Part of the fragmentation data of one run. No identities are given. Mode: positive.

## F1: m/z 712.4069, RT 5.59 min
186.112 24
196.134 100
197.137 18
210.152 7
325.248 17
353.241 14
381.232 15
508.339 56
509.341 24
510.346 11

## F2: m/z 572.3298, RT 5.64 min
194.080 5
289.140 4
301.150 10
316.155 5
320.167 5
345.180 9
415.220 25
416.227 7
459.245 6
572.331 100

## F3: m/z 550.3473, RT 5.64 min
135.084 8
200.164 45
201.169 11
210.150 27
228.159 44
257.186 11
300.179 27
371.252 10
522.353 8
550.348 100

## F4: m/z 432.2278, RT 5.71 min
353.233 8
432.226 100

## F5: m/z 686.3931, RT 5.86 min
142.085 9
151.037 25
242.139 8
303.199 4
353.230 100
354.233 24
355.227 8
417.187 5
482.320 19
483.324 9

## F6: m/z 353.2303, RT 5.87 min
111.046 6
151.037 100
237.176 6
277.219 8
303.191 31
304.193 7
305.203 7
319.220 6
321.201 6
353.230 68

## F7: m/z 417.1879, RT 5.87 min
131.084 2
133.103 2
147.081 3
158.072 6
159.081 3
163.077 5
205.122 16
337.234 4
345.166 3
417.189 100

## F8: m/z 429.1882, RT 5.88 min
151.039 3
161.096 14
162.098 4
303.189 4
353.229 24
357.164 7
429.187 100

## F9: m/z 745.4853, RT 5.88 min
205.122 18
417.187 100
418.193 21
429.192 8
430.187 6
434.242 8
523.357 6
745.485 11

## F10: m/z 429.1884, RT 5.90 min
151.037 3
161.095 19
203.108 4
309.220 10
310.230 3
327.228 3
353.225 5
358.166 4
369.242 4
429.189 100

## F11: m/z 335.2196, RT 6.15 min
162.639 3
303.192 15
335.219 100

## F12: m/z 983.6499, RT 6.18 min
983.184 2
983.652 100

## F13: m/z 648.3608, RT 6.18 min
235.146 10
350.128 5
387.228 12
388.227 8
405.236 7
535.281 13
536.280 7
648.360 100

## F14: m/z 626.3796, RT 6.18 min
181.111 8
196.133 100
197.137 8
279.178 4
359.226 5
623.030 16
624.034 13

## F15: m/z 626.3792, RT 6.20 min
196.133 100
197.139 14
431.256 7
622.024 4
623.031 11
624.033 5
626.381 6

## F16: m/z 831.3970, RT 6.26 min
390.216 18
392.213 8
426.193 100
427.195 28
428.191 69
429.194 15
430.186 10

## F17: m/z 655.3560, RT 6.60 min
307.175 4
337.104 7
619.391 13
655.358 100

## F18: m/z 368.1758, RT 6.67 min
367.735 1
368.175 100

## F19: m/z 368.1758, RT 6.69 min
268.262 3
324.326 3
368.176 100

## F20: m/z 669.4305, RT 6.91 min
104.994 9
297.181 26
298.184 5
335.217 12
357.200 100
358.206 14
359.223 8

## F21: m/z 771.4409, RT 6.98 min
119.090 3
203.107 4
251.124 3
646.340 9
647.358 3
736.481 3
739.419 3
750.471 3
771.440 100

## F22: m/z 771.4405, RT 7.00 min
309.161 5
313.266 10
539.281 5
646.351 8
741.458 7
769.460 5
771.441 100

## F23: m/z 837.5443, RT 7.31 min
343.219 3
475.287 4
588.370 5
589.379 5
634.443 5
835.465 3
837.545 100

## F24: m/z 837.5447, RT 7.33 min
835.464 2
837.544 100

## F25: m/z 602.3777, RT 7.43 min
222.119 4
303.165 8
312.230 100
313.232 24
375.228 9
417.237 10
602.376 58

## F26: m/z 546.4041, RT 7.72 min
172.095 22
254.100 19
546.402 100

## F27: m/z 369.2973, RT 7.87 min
309.223 5
327.225 5
369.298 100

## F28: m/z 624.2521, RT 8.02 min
393.968 5
455.988 6
475.994 5
477.985 7
491.206 11
536.242 7
540.008 8
563.230 5
622.029 100
624.251 13

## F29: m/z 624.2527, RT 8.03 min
393.971 5
413.979 6
455.985 6
475.995 5
477.990 5
491.207 9
540.005 16
558.015 5
622.030 100
624.250 7

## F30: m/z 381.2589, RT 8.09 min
105.034 13
153.071 8
179.068 16
204.080 24
232.076 64
233.082 9
250.086 100
251.087 25
252.089 10
381.264 17

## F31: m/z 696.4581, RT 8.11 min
335.255 100
336.259 30
384.192 12
385.195 4

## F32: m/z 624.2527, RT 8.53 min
331.952 7
393.974 8
455.987 5
477.991 7
491.209 6
520.250 6
540.007 13
558.016 9
622.028 100
624.253 6

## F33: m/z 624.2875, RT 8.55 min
352.944 4
393.972 6
415.971 6
455.986 5
477.990 5
540.009 12
549.248 7
550.253 5
622.030 100
624.290 15

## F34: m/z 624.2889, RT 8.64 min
531.236 22
533.244 13
540.007 11
549.244 12
550.257 14
551.261 20
559.232 15
605.279 13
622.029 100
624.287 76

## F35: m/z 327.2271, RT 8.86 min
222.095 10
229.083 10
236.092 14
251.118 100
259.118 10
260.125 16
273.110 16
274.139 11
325.327 18
327.226 38

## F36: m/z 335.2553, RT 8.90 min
335.255 100

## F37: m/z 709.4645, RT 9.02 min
115.076 18
117.091 12
173.121 11
174.125 7
205.146 9
219.161 8
231.158 10
236.144 8
286.198 7
709.465 100

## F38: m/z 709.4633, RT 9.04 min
117.093 8
161.118 7
175.134 10
195.145 8
233.171 7
236.149 8
472.361 12
535.337 6
607.392 10
709.463 100

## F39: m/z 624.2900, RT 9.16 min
393.971 6
413.972 8
415.976 8
475.999 10
477.987 8
540.006 19
551.255 7
558.014 5
622.030 100
624.288 16

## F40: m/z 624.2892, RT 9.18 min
393.969 8
435.220 7
455.992 7
477.228 8
540.004 17
550.258 34
551.259 17
558.019 9
622.029 100
624.287 28

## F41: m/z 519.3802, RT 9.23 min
479.271 4
517.417 7
519.380 100

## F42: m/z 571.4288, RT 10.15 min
155.052 5
181.098 6
320.240 7
348.238 10
376.273 5
444.326 10
498.375 33
499.381 24
500.376 6
571.428 100

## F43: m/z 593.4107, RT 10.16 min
236.242 5
558.562 2
576.566 4
593.411 100

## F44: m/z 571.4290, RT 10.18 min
135.118 6
155.053 7
320.236 6
348.234 13
444.331 18
498.377 72
499.378 28
500.381 8
529.410 6
571.430 100

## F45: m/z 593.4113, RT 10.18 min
236.240 3
264.270 3
576.575 3
577.576 3
591.423 3
591.480 5
593.410 100

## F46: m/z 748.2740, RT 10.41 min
117.092 76
173.116 62
175.132 71
549.360 94
563.374 62
607.406 82
665.445 100
723.481 68
745.489 67
748.274 60

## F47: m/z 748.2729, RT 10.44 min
117.091 72
175.133 69
447.290 72
505.331 100
549.363 65
563.375 86
621.416 99
679.458 64
709.471 69
723.484 81

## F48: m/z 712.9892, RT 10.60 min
117.091 28
397.199 72
415.208 64
479.274 23
505.332 35
539.297 37
563.380 34
607.403 24
665.442 29
711.444 100

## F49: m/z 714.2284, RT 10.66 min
117.091 21
186.122 28
447.295 22
491.322 20
505.335 28
549.362 32
563.376 40
607.400 33
679.464 23
714.230 100

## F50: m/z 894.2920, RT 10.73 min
117.091 82
175.133 60
233.177 62
389.252 68
505.338 62
665.440 56
679.461 78
723.487 90
892.643 65
894.290 100

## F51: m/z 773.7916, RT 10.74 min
117.091 61
233.175 64
491.315 100
549.359 67
593.386 61
607.405 99
709.476 60
723.483 65
767.517 73
773.792 70

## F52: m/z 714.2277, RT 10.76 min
186.123 25
389.246 28
447.294 23
549.358 29
563.379 50
607.404 32
621.414 30
665.446 36
709.468 26
714.229 100

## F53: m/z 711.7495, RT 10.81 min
117.091 75
175.132 47
453.290 52
505.336 67
563.376 100
607.403 79
621.415 68
651.424 63
665.445 75
679.454 61

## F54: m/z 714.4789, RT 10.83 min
117.091 23
186.124 19
389.250 24
491.318 19
505.334 29
563.375 25
607.400 28
665.444 27
679.462 27
714.482 100

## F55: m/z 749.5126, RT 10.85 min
161.119 63
179.114 49
389.250 63
447.292 59
505.334 57
535.345 49
549.363 81
607.399 49
621.417 72
749.514 100

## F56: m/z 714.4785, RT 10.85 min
295.199 27
433.275 33
491.319 30
505.335 45
549.358 49
563.373 34
607.408 38
621.416 31
665.447 39
714.482 100

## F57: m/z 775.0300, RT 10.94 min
117.091 43
175.132 46
491.321 45
505.332 50
549.361 69
607.403 78
621.413 53
665.447 58
709.466 56
775.031 100

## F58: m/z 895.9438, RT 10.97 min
115.075 27
117.091 30
175.132 27
505.330 18
621.421 22
665.441 26
781.532 20
893.959 37
894.289 62
895.944 100

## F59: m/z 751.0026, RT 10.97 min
117.091 23
175.134 21
186.122 24
563.378 39
607.406 23
621.416 21
651.428 24
665.442 37
709.473 33
751.008 100

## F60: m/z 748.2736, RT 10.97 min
115.076 77
117.091 99
175.134 80
433.277 83
505.336 85
549.358 74
563.380 77
651.430 100
665.442 82
723.482 93

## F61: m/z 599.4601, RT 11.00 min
225.147 5
306.222 7
376.264 9
405.319 5
472.360 7
473.367 5
526.407 35
527.410 24
528.413 8
599.460 100

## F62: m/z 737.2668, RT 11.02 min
175.134 67
447.293 62
505.336 60
549.362 91
563.377 57
607.402 100
621.418 94
665.445 79
709.476 54
723.486 81

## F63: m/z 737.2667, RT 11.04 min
173.118 61
491.321 68
505.333 59
549.364 81
563.375 83
607.406 77
621.421 52
665.442 100
709.478 66
723.485 68

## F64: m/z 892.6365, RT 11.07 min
115.074 68
117.092 100
175.132 97
331.203 59
447.293 78
505.335 77
549.354 58
679.461 91
723.483 99
737.497 73

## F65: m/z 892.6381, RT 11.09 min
117.092 90
173.118 59
175.133 100
233.175 73
607.398 74
621.418 95
665.445 65
679.456 76
723.484 65
737.508 66

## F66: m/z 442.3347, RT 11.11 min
97.100 5
119.018 5
160.045 5
162.046 3
283.301 8
284.301 4
410.311 11
411.313 4
439.506 5
442.335 100

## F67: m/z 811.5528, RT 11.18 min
161.117 38
175.132 46
186.126 32
505.333 34
549.370 34
665.443 43
677.446 36
709.471 38
781.530 38
811.558 100

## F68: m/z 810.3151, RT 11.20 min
115.077 64
117.091 100
549.361 86
593.386 98
607.405 88
621.415 76
651.430 84
695.452 70
709.471 85
753.497 64

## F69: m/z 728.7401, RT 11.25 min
161.115 5
233.173 6
433.279 4
505.335 9
607.407 7
665.448 8
685.437 100
686.440 48
687.445 14
728.743 5

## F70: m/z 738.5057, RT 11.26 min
117.091 43
389.253 38
447.296 46
505.334 53
549.360 56
563.377 39
607.403 48
665.441 73
723.483 52
738.508 100

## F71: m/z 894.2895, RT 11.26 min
115.074 46
117.092 92
118.093 45
175.136 69
389.248 100
563.381 54
621.418 54
665.447 47
892.638 51
894.294 78

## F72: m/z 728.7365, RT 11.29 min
117.090 11
161.118 10
447.291 16
549.360 15
593.381 11
621.410 11
665.448 13
685.433 100
686.436 71
687.440 15

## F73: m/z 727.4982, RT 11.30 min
115.075 11
117.090 11
219.159 10
563.373 9
607.403 9
665.443 14
685.433 100
686.438 41
687.440 15
725.494 12

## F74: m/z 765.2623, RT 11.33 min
161.117 17
491.319 22
549.359 25
593.383 18
607.401 20
651.431 19
665.443 29
709.471 21
723.487 17
765.263 100

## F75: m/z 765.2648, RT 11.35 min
447.295 15
491.319 18
505.331 15
549.363 15
607.404 24
651.429 16
665.448 23
709.469 15
723.490 19
765.265 100

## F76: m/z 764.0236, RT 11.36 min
175.131 92
447.294 69
593.387 64
607.406 95
621.417 64
651.425 100
665.445 77
723.489 69
761.513 64
764.027 93

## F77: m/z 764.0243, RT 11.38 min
549.360 84
563.377 66
607.401 100
665.448 63
709.475 80
723.483 57
761.508 65
761.759 59
762.261 53
764.023 95

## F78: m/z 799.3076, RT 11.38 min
117.094 66
175.132 67
491.322 73
549.359 77
607.398 98
665.443 100
695.452 81
709.466 77
767.515 67
799.307 74

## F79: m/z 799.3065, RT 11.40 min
147.102 77
549.365 70
563.376 64
607.399 80
651.432 100
665.440 87
709.471 74
767.516 95
795.034 70
799.309 90

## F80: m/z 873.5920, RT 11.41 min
117.092 16
175.132 16
533.254 16
593.276 44
594.279 19
870.268 14
871.297 16
871.574 100
871.928 35
873.584 32

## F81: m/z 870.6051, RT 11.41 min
117.091 36
505.334 48
534.260 36
549.357 39
592.263 37
593.274 100
594.283 59
665.443 37
709.469 43
870.605 37

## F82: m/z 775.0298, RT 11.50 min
117.092 48
505.334 46
549.360 44
593.388 72
665.443 58
709.470 49
767.515 44
773.008 40
773.520 43
775.030 100

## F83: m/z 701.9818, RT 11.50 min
175.134 82
186.123 75
215.146 61
389.247 77
447.291 100
505.334 87
549.361 68
607.402 59
665.445 81
679.458 98

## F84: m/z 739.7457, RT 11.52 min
447.292 21
549.358 24
563.375 18
607.402 20
621.418 13
665.444 19
723.482 19
734.246 12
737.508 13
739.750 100

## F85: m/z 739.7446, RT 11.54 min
447.294 11
549.363 11
563.377 11
607.402 18
621.417 14
665.443 12
679.465 13
709.468 11
737.504 13
739.744 100

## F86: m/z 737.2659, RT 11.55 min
447.295 66
505.335 61
549.356 57
563.374 71
607.400 100
621.420 53
665.443 65
709.466 60
723.487 75
734.492 60

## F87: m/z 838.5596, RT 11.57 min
117.091 20
175.135 15
389.250 22
433.280 18
549.360 19
563.373 19
695.453 19
801.785 28
836.809 27
838.564 100

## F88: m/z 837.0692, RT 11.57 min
115.075 60
117.093 68
157.101 79
161.117 63
497.312 71
549.363 61
607.396 100
665.442 85
709.467 81
837.079 96

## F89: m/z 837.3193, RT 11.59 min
117.091 45
219.159 45
491.321 67
593.388 59
607.401 52
665.443 44
709.476 53
723.483 46
811.543 54
837.321 100

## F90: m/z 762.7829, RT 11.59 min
447.291 77
491.316 93
549.357 85
563.376 79
607.404 100
651.427 89
665.445 89
709.467 77
759.771 82
760.518 70

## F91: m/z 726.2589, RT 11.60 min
175.135 100
186.122 94
433.281 79
491.315 99
505.328 76
549.363 84
621.415 93
679.453 90
709.466 89
724.487 78

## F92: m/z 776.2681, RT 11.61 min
117.093 13
161.117 15
491.314 13
535.342 15
561.369 13
607.400 15
665.446 14
753.490 15
772.766 17
776.271 100

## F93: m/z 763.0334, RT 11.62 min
117.091 69
447.292 63
491.318 68
505.333 94
549.362 80
593.386 76
607.402 93
651.428 67
665.442 100
723.487 89

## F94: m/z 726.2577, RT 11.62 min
117.091 74
173.119 50
175.134 50
447.292 100
505.333 95
563.375 58
607.399 62
621.418 50
665.441 67
723.490 69

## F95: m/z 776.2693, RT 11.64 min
175.131 23
215.147 20
233.175 24
549.362 22
563.372 21
607.401 24
621.417 21
679.459 22
758.254 23
776.273 100

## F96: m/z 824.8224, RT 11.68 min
175.133 47
491.315 65
607.402 68
621.410 44
651.433 73
709.469 70
767.517 62
783.528 53
822.890 100
823.232 80

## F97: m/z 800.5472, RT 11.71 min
117.092 24
161.118 23
491.317 21
549.360 23
607.402 25
652.430 20
709.466 26
767.514 24
798.539 23
800.547 100

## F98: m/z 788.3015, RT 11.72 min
161.119 71
175.136 90
563.378 62
593.388 61
607.397 100
665.442 91
709.477 59
785.535 80
785.806 66
788.298 81

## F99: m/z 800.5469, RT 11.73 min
117.091 35
147.101 28
433.280 43
607.401 30
621.413 29
651.428 31
665.444 37
723.484 28
781.528 29
800.545 100

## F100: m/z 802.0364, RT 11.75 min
117.092 11
433.275 11
621.417 11
651.429 17
665.441 12
723.489 10
767.512 11
799.557 12
800.297 18
802.038 100

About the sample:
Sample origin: Cyanobacteria
MS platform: maXis
Data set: Cyanobacteria Plate 32 33 34
Keywords: cyanobacterial extracts
